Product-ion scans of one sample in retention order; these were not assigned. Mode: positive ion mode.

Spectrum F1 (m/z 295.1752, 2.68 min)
x <- c(267.1740, 277.1585, 225.1272, 188.1199, 185.1324, 211.1124, 207.1174, 249.1628, 197.1338, 253.1582, 183.1180, 253.1217, 239.1792, 239.1055, 278.1620, 262.1356, 235.1114, 197.0958, 237.1281, 268.1779, 213.1266, 171.1167)
height <- c(10000, 7578, 6768, 5684, 4194, 3454, 2879, 2770, 2759, 2711, 2515, 2142, 2055, 1948, 1897, 1896, 1733, 1650, 1539, 1532, 1461, 1458)

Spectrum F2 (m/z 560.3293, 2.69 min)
x <- c(88.0754, 295.1693, 296.1730, 355.1889, 267.1753, 395.2218, 89.0786, 277.1581)
height <- c(10000, 8892, 1901, 1444, 556, 512, 471, 410)

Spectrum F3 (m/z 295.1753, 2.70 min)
x <- c(267.1740, 277.1585, 225.1275, 188.1198, 185.1323, 211.1111, 249.1639, 197.1325, 207.1169, 183.1178, 253.1586, 239.1793, 171.1171, 253.1220, 143.0863, 262.1337, 197.0970, 239.1070, 169.1021, 268.1772, 225.0914, 278.1608)
height <- c(10000, 7527, 5488, 5158, 4089, 3309, 3042, 3022, 2602, 2266, 2248, 2247, 2011, 1990, 1952, 1921, 1861, 1844, 1789, 1713, 1640, 1594)

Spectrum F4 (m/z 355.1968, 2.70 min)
x <- c(295.1696, 267.1740, 296.1722, 277.1583, 225.1273, 239.1785, 268.1776, 211.1131, 253.1214, 239.1067, 253.1591, 188.1189)
height <- c(10000, 2988, 2451, 1613, 1020, 834, 553, 543, 515, 501, 456, 410)

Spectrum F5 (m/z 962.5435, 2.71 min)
x <- c(295.1722, 355.1917, 455.2430, 296.1734, 356.1936, 473.2527, 395.2210, 456.2453, 313.1797)
height <- c(10000, 5103, 1816, 1777, 849, 693, 633, 427, 405)

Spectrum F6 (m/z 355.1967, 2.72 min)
x <- c(295.1696, 267.1740, 296.1721, 277.1587, 225.1265, 239.1797, 211.1120, 268.1774, 239.1061, 253.1225)
height <- c(10000, 2764, 2147, 1506, 900, 767, 553, 521, 467, 409)

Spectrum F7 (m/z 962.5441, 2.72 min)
x <- c(295.1723, 355.1917, 455.2426, 296.1735, 356.1937, 473.2528, 395.2212, 456.2452)
height <- c(10000, 5137, 1831, 1793, 837, 702, 617, 408)

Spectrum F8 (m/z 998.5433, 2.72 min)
x <- c(295.1702, 355.1904, 296.1728, 356.1935, 455.2408)
height <- c(10000, 3450, 1947, 852, 540)

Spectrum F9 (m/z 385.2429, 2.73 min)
x <- c(297.1846, 269.1896, 279.1740, 298.1880, 255.1367, 270.1920, 237.1272, 251.1784, 241.1226, 223.1116, 280.1773, 215.1067, 209.1332, 227.1432, 147.0806, 255.1738, 209.0960, 213.1271)
height <- c(10000, 6284, 3518, 2124, 1398, 1370, 997, 930, 834, 780, 770, 667, 663, 556, 539, 505, 477, 426)

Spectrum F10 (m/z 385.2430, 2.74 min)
x <- c(297.1851, 269.1899, 279.1740, 298.1877, 270.1929, 255.1381, 237.1281, 223.1124, 251.1794, 280.1771, 227.1432, 241.1221, 209.1325, 255.1747, 215.1067, 147.0801, 209.0953)
height <- c(10000, 6055, 3708, 2443, 1162, 1135, 974, 820, 815, 779, 704, 675, 673, 646, 641, 519, 422)

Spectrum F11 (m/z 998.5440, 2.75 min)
x <- c(295.1700, 355.1898, 296.1725, 356.1931, 455.2409)
height <- c(10000, 3955, 2122, 927, 545)

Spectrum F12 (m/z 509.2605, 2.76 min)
x <- c(295.1705, 296.1712, 355.1903, 411.1617, 267.1730, 297.1734, 239.1096, 277.1556, 356.1922, 351.1277, 355.2213)
height <- c(10000, 3179, 1438, 1210, 883, 593, 580, 522, 491, 472, 472)

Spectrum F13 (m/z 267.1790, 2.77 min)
x <- c(211.1133, 225.1260, 207.1171, 249.1618, 197.1320, 145.1042, 171.0812, 252.1538, 239.1764, 225.1622, 193.0978, 224.1257, 224.1489, 209.0929, 209.1379, 185.0954, 169.0997, 161.0968, 159.1158, 133.0991, 194.1053, 183.1189)
height <- c(10000, 9515, 8522, 7338, 6386, 5183, 4950, 4639, 4097, 3669, 3495, 2989, 2795, 2660, 2484, 2155, 1960, 1902, 1845, 1767, 1767, 1709)

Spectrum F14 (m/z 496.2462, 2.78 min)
x <- c(395.1812, 335.1608, 297.1765, 336.1652, 396.1862, 296.1713, 295.1691, 298.1764, 299.1818, 397.1889, 357.1962)
height <- c(10000, 9829, 3661, 2636, 2511, 2500, 1670, 1508, 565, 532, 517)

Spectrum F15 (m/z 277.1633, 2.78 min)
x <- c(233.1316, 262.1360, 117.0701, 249.1619, 105.0690, 235.1139, 91.0520, 247.1088, 207.1152, 249.1275, 260.1479, 191.0906, 155.0861, 221.1034, 263.1370, 220.1226, 195.0774, 209.0938, 248.1203, 193.1019, 129.0702, 195.1244)
height <- c(10000, 5388, 4054, 2690, 2594, 2414, 1760, 1635, 1497, 1240, 1230, 1137, 1050, 1046, 1022, 1009, 976, 935, 926, 792, 779, 756)

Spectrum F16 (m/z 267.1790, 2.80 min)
x <- c(225.1247, 211.1105, 207.1163, 145.1039, 209.1311, 157.1009, 183.1118, 223.1438, 225.1523, 195.1132, 249.1564, 197.1332, 212.1124, 169.1107, 239.1791, 196.1228, 162.0956, 107.0450, 159.1194, 199.1099, 224.1208, 107.0858)
height <- c(10000, 5754, 4895, 4800, 4322, 4283, 3710, 3405, 3289, 3136, 3117, 3078, 2793, 2716, 2696, 2677, 2447, 2314, 2161, 2123, 2103, 1950)

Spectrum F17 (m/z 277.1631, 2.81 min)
x <- c(233.1314, 117.0695, 262.1359, 105.0691, 249.1633, 207.1164, 91.0544, 259.1480, 247.1115, 191.0866, 155.0863, 235.1090, 195.1221, 235.1523, 221.1033, 84.0831, 193.1016, 219.1316, 209.1019, 79.0527, 248.1201, 222.0997)
height <- c(10000, 4104, 4092, 3305, 2985, 2315, 2078, 2061, 1325, 1178, 1111, 1058, 955, 942, 901, 897, 683, 638, 625, 616, 611, 593)

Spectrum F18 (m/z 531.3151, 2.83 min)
x <- c(295.1686, 355.1879, 296.1728, 313.1770, 267.1744)
height <- c(10000, 1801, 1382, 569, 433)

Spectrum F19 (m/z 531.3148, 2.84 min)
x <- c(295.1681, 355.1880, 296.1734, 277.1580, 313.1777, 267.1745)
height <- c(10000, 2541, 1302, 830, 764, 712)

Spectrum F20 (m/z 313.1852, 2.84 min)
x <- c(295.1690, 277.1574, 267.1718, 225.1267, 253.1217, 147.0807, 285.1826, 201.1271, 211.1139, 296.1714, 253.1606, 203.1429, 249.1629, 271.1303, 175.0763, 173.0961, 183.1174, 237.1273, 262.1349, 239.1070, 171.1171, 159.0795)
height <- c(10000, 5675, 4838, 3719, 2373, 2331, 2121, 1914, 1876, 1681, 1657, 1618, 1514, 1508, 1473, 1455, 1426, 1406, 1370, 1260, 1109, 1027)

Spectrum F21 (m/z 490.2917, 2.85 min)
x <- c(295.1730, 296.1746, 355.1919, 267.1748, 277.1595, 356.1936, 313.1804, 83.0489, 395.2217)
height <- c(10000, 4612, 3206, 895, 716, 630, 575, 432, 410)

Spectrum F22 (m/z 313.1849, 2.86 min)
x <- c(295.1695, 277.1591, 267.1746, 225.1271, 201.1283, 211.1121, 253.1221, 249.1645, 296.1720, 147.0804, 175.0766, 203.1434, 253.1575, 159.0814, 285.1869, 237.1300, 187.1131, 278.1624, 183.1184, 173.0972, 252.1488, 239.1068)
height <- c(10000, 5852, 5383, 3011, 2463, 2431, 2335, 2186, 2071, 1954, 1852, 1817, 1773, 1703, 1543, 1324, 1313, 1294, 1243, 1211, 1180, 1144)

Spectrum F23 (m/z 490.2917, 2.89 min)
x <- c(295.1732, 296.1746, 355.1921, 267.1751, 277.1595, 356.1941, 313.1800, 395.2217, 297.1760, 83.0491)
height <- c(10000, 4729, 3452, 981, 735, 694, 617, 433, 412, 407)

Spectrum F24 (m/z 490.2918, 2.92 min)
x <- c(295.1733, 296.1747, 355.1924, 356.1942, 267.1752, 313.1800, 277.1593, 395.2215, 297.1762, 83.0491)
height <- c(10000, 5024, 4016, 962, 868, 673, 661, 594, 452, 445)

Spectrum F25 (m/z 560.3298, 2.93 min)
x <- c(295.1693, 88.0754, 296.1721, 355.1897, 277.1593, 89.0793, 267.1759, 395.2246, 560.3243, 297.1752, 356.1940)
height <- c(10000, 9224, 2451, 1575, 539, 518, 487, 458, 444, 437, 432)

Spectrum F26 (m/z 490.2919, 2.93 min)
x <- c(295.1732, 296.1748, 355.1923, 267.1751, 356.1944, 277.1593, 313.1804, 395.2217, 83.0493)
height <- c(10000, 4817, 3884, 873, 779, 696, 630, 483, 467)

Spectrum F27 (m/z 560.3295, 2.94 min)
x <- c(295.1691, 88.0755, 296.1712, 355.1887, 295.2128, 313.1794, 89.0789)
height <- c(10000, 8804, 1962, 1691, 583, 500, 470)

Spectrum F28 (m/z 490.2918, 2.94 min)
x <- c(295.1734, 296.1748, 355.1921, 267.1754, 356.1939, 277.1595, 313.1801, 395.2217, 83.0492, 297.1761)
height <- c(10000, 4736, 3660, 827, 770, 672, 629, 489, 462, 422)

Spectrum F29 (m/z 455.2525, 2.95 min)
x <- c(295.1730, 296.1742, 355.1909, 267.1754, 277.1593)
height <- c(10000, 2783, 1200, 847, 533)

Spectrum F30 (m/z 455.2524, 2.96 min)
x <- c(295.1732, 296.1742, 355.1910, 267.1753, 277.1594)
height <- c(10000, 2839, 1150, 854, 571)

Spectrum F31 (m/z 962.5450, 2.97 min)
x <- c(295.1733, 355.1932, 455.2442, 296.1741, 356.1944, 473.2534, 395.2218, 456.2458, 313.1802)
height <- c(10000, 5962, 2212, 2129, 955, 912, 672, 459, 459)

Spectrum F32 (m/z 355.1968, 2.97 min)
x <- c(295.1702, 267.1747, 296.1729, 277.1588, 225.1284, 239.1801, 268.1770, 211.1119, 239.1080, 253.1220, 197.1334)
height <- c(10000, 2881, 2559, 1628, 1108, 773, 628, 622, 456, 456, 432)

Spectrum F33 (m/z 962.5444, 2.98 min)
x <- c(295.1737, 355.1935, 455.2448, 296.1742, 473.2543, 356.1946, 395.2222, 456.2467, 313.1807)
height <- c(10000, 6104, 2423, 2319, 1077, 1036, 707, 511, 481)

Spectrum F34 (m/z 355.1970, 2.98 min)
x <- c(295.1703, 267.1751, 296.1731, 277.1590, 225.1283, 239.1802, 211.1121, 268.1784, 239.1076, 253.1237, 249.1642, 253.1596, 188.1205)
height <- c(10000, 2891, 2476, 1686, 1169, 958, 573, 563, 553, 496, 435, 410, 405)

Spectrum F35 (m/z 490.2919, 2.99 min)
x <- c(295.1740, 296.1752, 355.1929, 267.1758, 356.1950, 277.1599, 313.1810, 395.2224, 297.1770, 83.0491)
height <- c(10000, 5098, 3794, 948, 764, 757, 630, 488, 450, 439)

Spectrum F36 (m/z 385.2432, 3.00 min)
x <- c(297.1859, 269.1909, 279.1754, 298.1886, 270.1937, 255.1380, 237.1290, 251.1804, 280.1784, 223.1122, 241.1232, 215.1091, 209.1341, 227.1420, 255.1752, 147.0815, 209.0967, 185.1340, 213.1285)
height <- c(10000, 6221, 3845, 2539, 1531, 1235, 980, 900, 825, 760, 759, 728, 708, 645, 594, 471, 439, 411, 401)

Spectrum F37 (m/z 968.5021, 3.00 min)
x <- c(495.2367, 496.2391, 295.1703, 296.1733, 497.2475, 355.1907, 395.1835, 356.1941, 335.1624, 297.1771)
height <- c(10000, 2578, 2462, 1863, 1057, 910, 849, 782, 751, 660)

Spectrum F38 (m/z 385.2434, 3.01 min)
x <- c(297.1863, 269.1915, 279.1756, 298.1899, 270.1942, 255.1388, 237.1289, 251.1806, 223.1130, 241.1231, 280.1788, 209.1348, 215.1075, 227.1435, 255.1736, 147.0815, 209.0966, 213.1279)
height <- c(10000, 6255, 3586, 2241, 1229, 1191, 1010, 940, 762, 720, 685, 660, 656, 640, 572, 544, 492, 434)

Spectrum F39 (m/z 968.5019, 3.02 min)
x <- c(495.2372, 496.2397, 295.1708, 296.1736, 497.2475, 355.1907, 395.1841, 356.1950, 335.1623, 297.1772)
height <- c(10000, 2627, 2356, 1919, 1041, 881, 879, 815, 709, 668)

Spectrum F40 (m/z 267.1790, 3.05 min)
x <- c(267.1759, 225.1277, 239.1774, 197.1335, 249.1642, 212.1180, 211.1118, 207.1191, 185.0987, 224.1189, 199.1153, 119.0840, 240.1921, 159.1238, 209.1287, 147.0789, 210.1396, 250.1720, 117.0755, 238.1729, 171.1235, 252.1470)
height <- c(10000, 1948, 571, 514, 450, 421, 410, 317, 306, 289, 268, 267, 267, 256, 256, 235, 234, 229, 218, 210, 208, 206)

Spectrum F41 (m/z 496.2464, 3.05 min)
x <- c(297.1765, 296.1736, 395.1830, 335.1629, 295.1707, 298.1797, 357.1972, 336.1671, 396.1868, 356.1931, 299.1830, 395.2263, 269.1834, 358.1998)
height <- c(10000, 7972, 5475, 5412, 4943, 2167, 1606, 1389, 1295, 1013, 1010, 526, 439, 419)

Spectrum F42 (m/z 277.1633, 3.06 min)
x <- c(277.1604, 233.1332, 262.1340, 249.1646, 207.1192, 247.1121, 235.1123, 191.0887, 259.1488, 195.1182, 205.1035, 248.1190, 221.0926, 105.0746, 91.0533, 234.1397, 155.0856, 236.1170, 169.1031, 223.1154, 237.1301, 249.1272)
height <- c(10000, 2191, 1344, 997, 836, 750, 591, 541, 523, 516, 498, 453, 447, 401, 397, 372, 328, 315, 258, 245, 238, 233)

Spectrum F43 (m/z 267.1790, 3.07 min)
x <- c(267.1758, 225.1319, 239.1785, 211.1125, 249.1647, 211.1456, 252.1524, 211.1502, 197.1347, 171.0817, 181.0964, 145.1040, 171.1177, 167.0891, 224.1227, 159.1157, 226.1293, 207.1213, 209.1324, 212.1459, 95.0478, 169.0995)
height <- c(10000, 1901, 1320, 1083, 890, 817, 716, 694, 676, 390, 335, 308, 308, 306, 306, 300, 297, 291, 291, 269, 262, 233)

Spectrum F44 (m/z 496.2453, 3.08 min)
x <- c(297.1769, 296.1742, 395.1845, 335.1632, 295.1698, 496.2393, 357.1970, 298.1800, 336.1653, 356.1952, 396.1864, 299.1816, 358.2002, 399.2458, 315.1880, 278.1628, 355.1935)
height <- c(10000, 9041, 6172, 5285, 5100, 4051, 2048, 2008, 1503, 1295, 1237, 702, 572, 494, 481, 453, 424)

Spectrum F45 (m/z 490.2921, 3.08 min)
x <- c(295.1749, 296.1765, 355.1942, 267.1764, 356.1960, 277.1606, 313.1819, 395.2241, 297.1773, 83.0494)
height <- c(10000, 5410, 4290, 969, 806, 745, 704, 530, 468, 405)

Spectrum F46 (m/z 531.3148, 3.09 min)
x <- c(531.3071, 295.1720, 355.1923, 296.1733, 267.1764)
height <- c(10000, 4741, 677, 533, 209)

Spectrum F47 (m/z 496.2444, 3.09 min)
x <- c(297.1772, 296.1733, 295.1707, 335.1630, 395.1845, 496.2385, 298.1790, 357.1967, 396.1878, 336.1670, 356.1950, 268.1800, 269.1816, 299.1848, 399.2409, 315.1884, 279.1661)
height <- c(10000, 8607, 5957, 5892, 5602, 4059, 1968, 1647, 1567, 1500, 1013, 576, 484, 444, 444, 433, 420)

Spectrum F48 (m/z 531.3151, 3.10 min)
x <- c(295.1695, 355.1917, 296.1742, 267.1764, 313.1786)
height <- c(10000, 1602, 1336, 662, 660)

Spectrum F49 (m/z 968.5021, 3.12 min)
x <- c(495.2365, 295.1710, 296.1740, 496.2396, 355.1916, 497.2503, 356.1944, 297.1768, 395.1835, 335.1628, 457.2566, 357.1965, 498.2548, 458.2603, 397.2354)
height <- c(10000, 7646, 4565, 3118, 3040, 2632, 1997, 1209, 1064, 870, 743, 555, 510, 449, 424)

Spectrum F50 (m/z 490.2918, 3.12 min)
x <- c(295.1745, 296.1753, 355.1931, 356.1950, 267.1760, 313.1812, 277.1602, 395.2222)
height <- c(10000, 4189, 3694, 690, 624, 619, 530, 423)

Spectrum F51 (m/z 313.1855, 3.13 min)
x <- c(295.1714, 277.1598, 267.1743, 225.1268, 147.0808, 253.1223, 201.1270, 203.1427, 211.1124, 249.1669, 253.1583, 161.0984, 285.1824, 278.1619, 173.0989, 187.1125, 239.1105, 175.0739, 83.0502, 296.1750, 159.0812, 183.1181)
height <- c(10000, 6167, 3825, 3681, 3198, 2453, 2155, 2102, 1946, 1888, 1773, 1620, 1589, 1363, 1351, 1296, 1235, 1219, 1215, 1214, 1187, 1169)

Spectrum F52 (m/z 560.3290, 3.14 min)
x <- c(88.0755, 295.1697, 296.1723, 355.1902, 313.1795, 89.0782)
height <- c(10000, 7583, 1515, 1288, 614, 545)

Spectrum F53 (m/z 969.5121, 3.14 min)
x <- c(295.1705, 495.2361, 497.2505, 296.1737, 355.1910, 496.2389, 356.1937, 498.2547, 297.1755, 457.2574, 395.1833, 335.1626, 458.2607, 357.1975, 397.2374, 313.1812)
height <- c(10000, 7671, 6255, 5020, 3911, 2583, 2205, 1643, 1226, 981, 856, 715, 690, 646, 515, 439)

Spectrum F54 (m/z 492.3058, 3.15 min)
x <- c(295.1743, 296.1751, 355.1926, 356.1951, 267.1758, 313.1815, 277.1602, 297.1772)
height <- c(10000, 4468, 2957, 837, 587, 564, 475, 446)

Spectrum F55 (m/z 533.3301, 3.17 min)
x <- c(295.1692, 296.1739, 355.1904, 531.3044, 267.1771)
height <- c(10000, 1771, 1177, 960, 602)

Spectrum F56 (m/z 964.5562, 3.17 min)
x <- c(295.1705, 355.1909, 296.1731, 457.2581, 356.1931, 455.2422, 397.2376, 313.1805)
height <- c(10000, 4072, 1838, 956, 849, 566, 520, 480)

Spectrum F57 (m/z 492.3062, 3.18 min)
x <- c(295.1732, 296.1747, 355.1924, 356.1942, 313.1808, 267.1749, 397.2375, 277.1599)
height <- c(10000, 4011, 3176, 781, 577, 560, 468, 441)

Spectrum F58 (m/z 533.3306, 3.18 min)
x <- c(295.1696, 355.1889, 296.1744, 531.3027, 313.1802, 277.1560)
height <- c(10000, 1261, 1235, 596, 538, 418)

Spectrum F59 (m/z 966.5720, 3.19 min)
x <- c(295.1706, 355.1909, 296.1731, 356.1944, 457.2579, 397.2362, 313.1804, 475.2677)
height <- c(10000, 3945, 2203, 1089, 1057, 613, 441, 432)

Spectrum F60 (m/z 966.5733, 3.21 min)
x <- c(295.1706, 355.1912, 296.1733, 457.2584, 356.1937, 397.2367, 313.1805, 475.2679)
height <- c(10000, 4321, 2295, 1204, 1150, 755, 512, 503)

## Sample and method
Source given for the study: eudicotyledons
Instrument: Maxis II q-TOF
Preparation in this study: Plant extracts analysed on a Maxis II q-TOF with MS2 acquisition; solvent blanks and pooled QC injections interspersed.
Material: stem
Study: Various plant parts
Tags: Euphorbia, LC-MS
